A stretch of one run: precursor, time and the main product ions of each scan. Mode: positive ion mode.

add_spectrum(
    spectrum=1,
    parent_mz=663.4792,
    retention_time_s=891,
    mzs=[307.1104, 439.2022, 495.2638, 496.2723, 497.2767, 551.3306, 552.3406, 607.3837, 608.3849, 660.5210],
    intensities=[12, 25, 100, 27, 11, 48, 15, 16, 13, 14]
)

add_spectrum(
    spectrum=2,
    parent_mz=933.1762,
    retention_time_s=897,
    mzs=[357.0600, 359.0289, 372.1035, 599.4946, 600.5093, 879.7394, 929.2256, 930.2263, 931.2169, 933.1854],
    intensities=[7, 9, 7, 15, 9, 8, 9, 11, 14, 100]
)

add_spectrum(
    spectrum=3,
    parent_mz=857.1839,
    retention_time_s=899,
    mzs=[223.0669, 299.0654, 357.0708, 359.0344, 361.0253, 459.1827, 499.2813, 685.4775, 799.4991, 857.1850],
    intensities=[9, 8, 8, 5, 5, 5, 5, 5, 7, 100]
)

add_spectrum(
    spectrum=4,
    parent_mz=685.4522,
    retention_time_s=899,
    mzs=[113.0012, 117.0724, 151.1489, 163.0743, 261.2195, 313.2693, 335.2568, 573.4853, 574.4922, 655.4593],
    intensities=[33, 24, 23, 23, 32, 45, 24, 100, 61, 62]
)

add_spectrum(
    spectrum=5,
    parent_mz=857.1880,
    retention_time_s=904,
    mzs=[97.0327, 117.0902, 193.1158, 224.0504, 299.0617, 359.0264, 361.0251, 431.0734, 693.5220, 857.1839],
    intensities=[6, 8, 6, 6, 6, 9, 6, 8, 6, 100]
)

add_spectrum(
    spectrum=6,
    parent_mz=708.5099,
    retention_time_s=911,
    mzs=[439.2088, 495.2641, 551.3292, 552.3345, 595.4656, 599.4986, 607.3898, 608.3892, 663.4526, 664.4598],
    intensities=[21, 100, 97, 40, 22, 36, 57, 26, 46, 20]
)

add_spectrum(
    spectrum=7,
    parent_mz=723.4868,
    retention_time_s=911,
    mzs=[495.2659, 496.2692, 551.3282, 552.3307, 607.3936, 608.3929, 663.4525, 664.4532, 685.4354, 686.4396],
    intensities=[16, 5, 14, 6, 10, 5, 5, 4, 100, 22]
)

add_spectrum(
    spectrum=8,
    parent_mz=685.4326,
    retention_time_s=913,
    mzs=[573.4870, 685.4345],
    intensities=[1, 100]
)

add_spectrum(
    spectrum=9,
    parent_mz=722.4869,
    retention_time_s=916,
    mzs=[439.2009, 495.2660, 496.2695, 551.3292, 552.3314, 607.3897, 608.3959, 663.4531, 664.4602, 685.4351],
    intensities=[12, 59, 18, 67, 23, 47, 17, 23, 12, 100]
)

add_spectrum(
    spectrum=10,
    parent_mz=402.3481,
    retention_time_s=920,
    mzs=[136.0522, 137.0598, 138.0665, 177.0907, 178.0917, 191.1438, 262.0500, 264.0433, 278.0849, 402.3466],
    intensities=[32, 100, 42, 83, 18, 19, 41, 25, 34, 35]
)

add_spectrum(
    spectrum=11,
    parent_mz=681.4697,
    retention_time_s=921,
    mzs=[439.2031, 495.2639, 496.2696, 497.2738, 551.3288, 552.3324, 607.3889, 608.3920, 663.4523, 664.4537],
    intensities=[24, 96, 35, 9, 100, 31, 67, 33, 32, 13]
)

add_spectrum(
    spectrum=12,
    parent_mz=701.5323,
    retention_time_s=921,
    mzs=[323.2554, 401.2649, 402.2693, 403.2689, 551.3244, 573.4962, 641.5155, 669.4540, 698.5369, 701.5302],
    intensities=[12, 100, 23, 6, 7, 6, 10, 7, 19, 79]
)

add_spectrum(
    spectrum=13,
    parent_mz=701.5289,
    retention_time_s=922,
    mzs=[323.2628, 324.2644, 401.2660, 402.2703, 495.2760, 551.3181, 599.4969, 698.5385, 699.5467, 701.5306],
    intensities=[6, 5, 100, 27, 5, 4, 5, 12, 9, 81]
)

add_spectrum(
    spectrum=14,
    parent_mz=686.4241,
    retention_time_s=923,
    mzs=[573.4843],
    intensities=[100]
)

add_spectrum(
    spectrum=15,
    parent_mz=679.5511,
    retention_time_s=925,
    mzs=[301.2507, 439.2035, 495.2650, 496.2703, 551.3287, 552.3309, 607.3881, 608.3926, 663.4520, 664.4582],
    intensities=[17, 18, 100, 31, 90, 28, 54, 15, 32, 13]
)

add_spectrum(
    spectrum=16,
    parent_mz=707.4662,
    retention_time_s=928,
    mzs=[439.2036, 495.2646, 496.2713, 551.3278, 552.3350, 595.4695, 607.3892, 608.3928, 663.4520, 664.4500],
    intensities=[26, 100, 38, 93, 33, 24, 74, 26, 45, 21]
)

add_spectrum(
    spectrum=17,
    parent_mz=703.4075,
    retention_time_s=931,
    mzs=[401.2637, 402.2671, 497.2800, 573.4836, 645.3655, 671.3845, 672.3862, 700.5199, 701.4318, 703.4100],
    intensities=[22, 12, 13, 16, 25, 100, 47, 24, 16, 55]
)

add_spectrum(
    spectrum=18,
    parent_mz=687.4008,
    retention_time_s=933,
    mzs=[573.4927, 685.4351, 685.5485],
    intensities=[3, 100, 2]
)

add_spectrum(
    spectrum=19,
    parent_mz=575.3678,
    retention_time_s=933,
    mzs=[93.0671, 196.0500, 209.0534, 223.0928, 334.2421, 352.2527, 475.3512, 476.3550, 477.3609, 575.3715],
    intensities=[7, 6, 56, 7, 26, 25, 100, 21, 6, 13]
)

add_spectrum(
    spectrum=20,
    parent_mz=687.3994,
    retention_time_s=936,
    mzs=[573.4888, 685.4345, 685.5588],
    intensities=[4, 100, 2]
)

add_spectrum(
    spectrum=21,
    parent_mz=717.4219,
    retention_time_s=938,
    mzs=[402.2886, 416.3163, 497.2788, 498.2783, 669.4037, 670.4080, 687.4176, 702.4041, 703.4033, 717.4294],
    intensities=[20, 10, 21, 12, 83, 50, 13, 100, 37, 18]
)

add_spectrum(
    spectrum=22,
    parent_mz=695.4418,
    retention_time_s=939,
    mzs=[423.1696, 479.2345, 480.2367, 509.2412, 535.2993, 536.3008, 591.3583, 592.3634, 647.4168, 648.4236],
    intensities=[25, 46, 13, 13, 100, 31, 66, 27, 53, 18]
)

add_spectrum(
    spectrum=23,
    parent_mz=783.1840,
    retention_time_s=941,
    mzs=[184.0732, 225.0555, 285.0110, 357.0658, 359.0566, 362.0313, 373.0987, 669.3917, 781.1877, 783.1831],
    intensities=[9, 4, 3, 9, 3, 3, 3, 3, 100, 62]
)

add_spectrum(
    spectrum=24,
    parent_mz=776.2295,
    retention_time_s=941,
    mzs=[223.0636, 225.0436, 285.0101, 299.0610, 355.0701, 356.0695, 357.0683, 359.0286, 371.1001, 429.0866],
    intensities=[34, 15, 32, 48, 100, 30, 15, 35, 24, 19]
)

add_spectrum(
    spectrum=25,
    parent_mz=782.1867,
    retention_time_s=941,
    mzs=[225.0601, 299.0611, 355.0669, 356.0707, 357.0691, 358.0684, 359.0302, 361.0262, 373.0970, 782.1882],
    intensities=[5, 7, 11, 9, 15, 8, 5, 6, 5, 100]
)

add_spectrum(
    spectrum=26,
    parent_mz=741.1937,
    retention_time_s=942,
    mzs=[149.0451, 167.0554, 225.0432, 239.0945, 281.0501, 299.0619, 300.0623, 359.0296, 360.0347, 415.0352],
    intensities=[29, 19, 17, 40, 25, 100, 27, 47, 17, 17]
)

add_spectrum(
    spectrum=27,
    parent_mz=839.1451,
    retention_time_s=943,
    mzs=[81.0670, 138.0958, 165.0921, 781.0766, 781.1895, 782.0739, 782.1959, 783.1909, 784.1938, 785.1893],
    intensities=[3, 4, 4, 3, 100, 3, 51, 39, 10, 5]
)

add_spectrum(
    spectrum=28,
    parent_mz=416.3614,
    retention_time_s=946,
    mzs=[107.0494, 137.0585, 150.0640, 151.0750, 152.0361, 152.0789, 185.1319, 191.1013, 192.1161, 416.3666],
    intensities=[5, 6, 13, 100, 4, 11, 5, 15, 6, 18]
)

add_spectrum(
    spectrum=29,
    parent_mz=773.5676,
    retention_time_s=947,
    mzs=[285.0148, 299.0614, 355.0687, 356.0645, 359.0251, 371.1023, 415.2841, 416.2851, 429.0854, 773.5660],
    intensities=[9, 32, 51, 11, 24, 14, 16, 9, 11, 100]
)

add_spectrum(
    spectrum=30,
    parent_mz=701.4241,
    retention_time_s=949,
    mzs=[113.0575, 169.0244, 184.0744, 336.1579, 573.4841, 643.5164, 644.5453, 699.5389, 699.6014, 701.4312],
    intensities=[2, 4, 4, 2, 5, 3, 2, 4, 2, 100]
)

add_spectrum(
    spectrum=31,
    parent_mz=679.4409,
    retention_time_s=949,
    mzs=[377.2663, 493.2528, 495.2678, 549.3112, 550.3207, 551.3302, 605.3733, 607.3901, 661.4362, 677.5359],
    intensities=[100, 54, 59, 73, 30, 51, 74, 45, 74, 73]
)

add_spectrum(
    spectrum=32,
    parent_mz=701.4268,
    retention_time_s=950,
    mzs=[113.0582, 261.2215, 403.2811, 573.4929, 574.5082, 671.3848, 699.5264, 701.4303],
    intensities=[1, 1, 1, 1, 1, 1, 1, 100]
)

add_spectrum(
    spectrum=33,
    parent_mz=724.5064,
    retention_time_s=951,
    mzs=[495.2648, 549.3118, 551.3281, 552.3321, 605.3702, 607.3853, 661.4341, 685.4357, 686.4391, 687.4418],
    intensities=[9, 9, 11, 5, 9, 6, 6, 100, 35, 4]
)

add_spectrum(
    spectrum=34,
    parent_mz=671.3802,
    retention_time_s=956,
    mzs=[105.0736, 133.1014, 148.1201, 215.1169, 309.2392, 322.2683, 339.2672, 377.2636, 669.4881, 671.3845],
    intensities=[5, 3, 3, 3, 3, 3, 5, 5, 4, 100]
)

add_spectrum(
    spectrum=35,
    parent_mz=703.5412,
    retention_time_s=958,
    mzs=[125.0204, 134.9794, 403.2801, 404.2812, 573.4844, 574.5096, 595.4662, 671.3962, 701.4318, 703.5433],
    intensities=[3, 5, 10, 3, 8, 2, 5, 4, 100, 11]
)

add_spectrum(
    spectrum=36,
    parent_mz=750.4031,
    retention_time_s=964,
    mzs=[199.0955, 662.3078, 685.4001, 693.3398, 693.3718, 695.3403, 709.3817, 710.3820, 711.3781, 712.3758],
    intensities=[4, 3, 3, 3, 5, 7, 100, 51, 64, 18]
)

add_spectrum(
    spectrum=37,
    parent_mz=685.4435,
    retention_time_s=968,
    mzs=[112.9986, 239.2355, 261.2203, 313.2744, 317.2448, 343.2203, 573.4886, 574.4927, 683.5295, 683.6027],
    intensities=[14, 17, 20, 28, 18, 18, 100, 23, 35, 13]
)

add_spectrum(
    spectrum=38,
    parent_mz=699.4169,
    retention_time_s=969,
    mzs=[107.0860, 113.0975, 251.1250, 414.2972, 439.2035, 495.2043, 573.4847, 679.4530, 697.5397, 699.4138],
    intensities=[6, 4, 4, 5, 4, 4, 4, 4, 25, 100]
)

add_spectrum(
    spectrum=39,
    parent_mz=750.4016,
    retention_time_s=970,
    mzs=[693.3509, 709.3795, 710.3829, 711.3787, 712.3828, 713.3881],
    intensities=[3, 100, 49, 52, 11, 2]
)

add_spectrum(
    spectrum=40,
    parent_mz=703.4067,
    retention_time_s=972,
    mzs=[483.2280, 573.4932, 631.3205, 645.3616, 671.3818, 672.3851, 673.3859, 700.4121, 701.4297, 703.4142],
    intensities=[11, 7, 7, 13, 100, 35, 10, 17, 49, 27]
)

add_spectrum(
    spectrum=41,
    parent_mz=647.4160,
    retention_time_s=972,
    mzs=[423.1758, 479.2319, 480.2417, 481.2047, 535.2986, 536.2977, 591.2711, 591.3602, 592.3643, 647.4221],
    intensities=[12, 42, 14, 11, 100, 31, 11, 76, 39, 64]
)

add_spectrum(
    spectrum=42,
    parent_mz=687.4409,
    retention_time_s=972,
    mzs=[573.4982, 574.4847, 685.4354, 687.4380],
    intensities=[4, 3, 100, 15]
)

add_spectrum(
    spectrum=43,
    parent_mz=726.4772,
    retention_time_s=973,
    mzs=[301.2124, 473.2073, 535.2988, 591.3551, 592.3676, 647.4211, 648.4329, 685.4343, 686.4380, 687.4373],
    intensities=[3, 3, 5, 6, 3, 24, 9, 100, 40, 8]
)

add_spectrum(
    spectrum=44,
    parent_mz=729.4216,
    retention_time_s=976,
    mzs=[451.2187, 473.2080, 647.4244, 683.4171, 684.4247, 685.4354, 686.4380, 687.4411, 688.4506, 729.4293],
    intensities=[5, 6, 9, 9, 8, 100, 77, 21, 4, 98]
)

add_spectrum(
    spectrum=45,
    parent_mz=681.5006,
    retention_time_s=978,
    mzs=[401.2658, 402.2702, 403.2765, 495.2645, 550.3235, 551.3229, 607.3915, 608.3916, 621.4744, 663.4451],
    intensities=[79, 30, 36, 100, 21, 68, 43, 22, 39, 21]
)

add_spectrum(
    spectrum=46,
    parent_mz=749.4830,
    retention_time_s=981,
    mzs=[277.1353, 401.1926, 401.2653, 402.2706, 681.5029, 682.5066, 709.3787, 710.3834, 711.3784, 712.3798],
    intensities=[5, 7, 67, 11, 92, 48, 100, 43, 36, 9]
)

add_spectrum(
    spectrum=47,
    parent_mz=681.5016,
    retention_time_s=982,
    mzs=[125.0216, 401.2658, 402.2682, 403.2721, 495.2646, 551.3250, 607.3903, 681.5037],
    intensities=[2, 100, 21, 4, 4, 3, 2, 64]
)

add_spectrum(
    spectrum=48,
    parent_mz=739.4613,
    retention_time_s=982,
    mzs=[123.0443, 279.0860, 401.2645, 402.2748, 648.4303, 681.5035, 682.5062, 683.5029, 683.5405, 737.5590],
    intensities=[7, 7, 100, 18, 7, 99, 38, 19, 11, 7]
)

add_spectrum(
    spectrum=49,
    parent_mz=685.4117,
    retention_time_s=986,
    mzs=[109.1035, 151.1464, 261.2193, 401.2746, 402.2676, 573.4891, 669.4965, 682.5118, 683.4320, 683.5201],
    intensities=[47, 51, 46, 44, 44, 100, 57, 44, 33, 57]
)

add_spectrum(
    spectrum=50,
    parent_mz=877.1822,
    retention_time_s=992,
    mzs=[359.0557, 360.0631, 433.0736, 467.0974, 468.0971, 541.1212, 542.1202, 543.1176, 615.1393, 616.1402],
    intensities=[48, 18, 34, 44, 23, 100, 72, 29, 14, 14]
)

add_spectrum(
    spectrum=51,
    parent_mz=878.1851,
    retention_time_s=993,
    mzs=[359.0576, 360.0542, 433.0711, 467.1019, 468.0930, 541.1208, 542.1199, 543.1177, 544.1174, 615.1460],
    intensities=[39, 12, 27, 38, 14, 100, 47, 32, 12, 11]
)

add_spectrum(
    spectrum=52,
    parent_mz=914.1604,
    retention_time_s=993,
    mzs=[137.9693, 467.1109, 855.2065, 856.2115, 857.2012, 858.2105, 859.2060],
    intensities=[4, 5, 100, 47, 57, 31, 12]
)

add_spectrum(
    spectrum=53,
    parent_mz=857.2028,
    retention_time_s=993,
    mzs=[226.0470, 299.0553, 301.0603, 356.0720, 357.0683, 358.0719, 372.1028, 373.0896, 855.2061, 857.2063],
    intensities=[14, 15, 15, 21, 29, 25, 18, 16, 100, 76]
)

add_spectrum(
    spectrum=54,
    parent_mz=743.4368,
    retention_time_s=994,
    mzs=[207.0979, 443.2394, 467.2492, 489.2447, 702.3901, 739.5480, 740.5559, 741.4516, 741.5562, 743.4409],
    intensities=[6, 5, 5, 5, 9, 5, 13, 17, 10, 100]
)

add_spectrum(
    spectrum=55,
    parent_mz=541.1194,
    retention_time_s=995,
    mzs=[95.0868, 119.0046, 137.0552, 209.0825, 239.0860, 256.2602, 283.2566, 295.1224, 312.3021, 541.1206],
    intensities=[6, 6, 8, 6, 5, 26, 10, 6, 9, 100]
)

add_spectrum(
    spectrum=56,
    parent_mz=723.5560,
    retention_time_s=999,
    mzs=[148.9960, 300.9566, 361.2690, 445.2886, 495.2662, 551.3246, 597.4929, 685.4368, 686.4475, 723.5496],
    intensities=[33, 11, 12, 17, 10, 10, 15, 100, 20, 83]
)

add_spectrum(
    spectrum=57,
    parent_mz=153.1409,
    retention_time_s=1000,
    mzs=[96.0808, 123.0910, 125.1068, 153.1381],
    intensities=[16, 5, 17, 100]
)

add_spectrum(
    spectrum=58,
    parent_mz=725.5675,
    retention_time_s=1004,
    mzs=[148.9977, 451.2268, 575.5078, 597.4805, 685.4364, 686.4399, 687.4425, 723.4875, 723.5598, 725.5710],
    intensities=[15, 3, 6, 13, 100, 38, 5, 3, 12, 38]
)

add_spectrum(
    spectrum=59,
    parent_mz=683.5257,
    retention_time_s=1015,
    mzs=[311.1528, 313.2708, 397.1914, 401.2637, 402.2698, 403.2810, 439.1931, 496.2607, 551.3314, 683.5195],
    intensities=[8, 8, 9, 100, 14, 26, 8, 18, 12, 78]
)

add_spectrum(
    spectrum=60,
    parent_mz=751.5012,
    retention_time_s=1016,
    mzs=[125.0176, 401.2693, 402.2726, 403.2764, 683.5228, 684.5205, 685.5254, 709.3853, 710.3921, 711.3849],
    intensities=[10, 77, 17, 13, 100, 61, 21, 29, 16, 13]
)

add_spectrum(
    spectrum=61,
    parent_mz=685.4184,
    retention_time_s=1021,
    mzs=[123.0416, 223.0929, 252.1291, 253.1089, 299.2306, 401.2657, 402.2673, 573.4838, 683.4331, 683.5192],
    intensities=[7, 5, 6, 5, 6, 100, 24, 6, 9, 67]
)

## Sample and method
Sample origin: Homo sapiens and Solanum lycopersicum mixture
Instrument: maXis
Extract: 70/30 methanol/water, SPE Oasis HLB
Material: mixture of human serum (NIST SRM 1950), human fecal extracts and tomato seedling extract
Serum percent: 25
Data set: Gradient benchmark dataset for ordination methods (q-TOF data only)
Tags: Non targeted LC-MS/MS, metabolomics, Benchmarking dataset, Gradient benchmarking dataset, Pyramid benchmarking dataset
MassIVE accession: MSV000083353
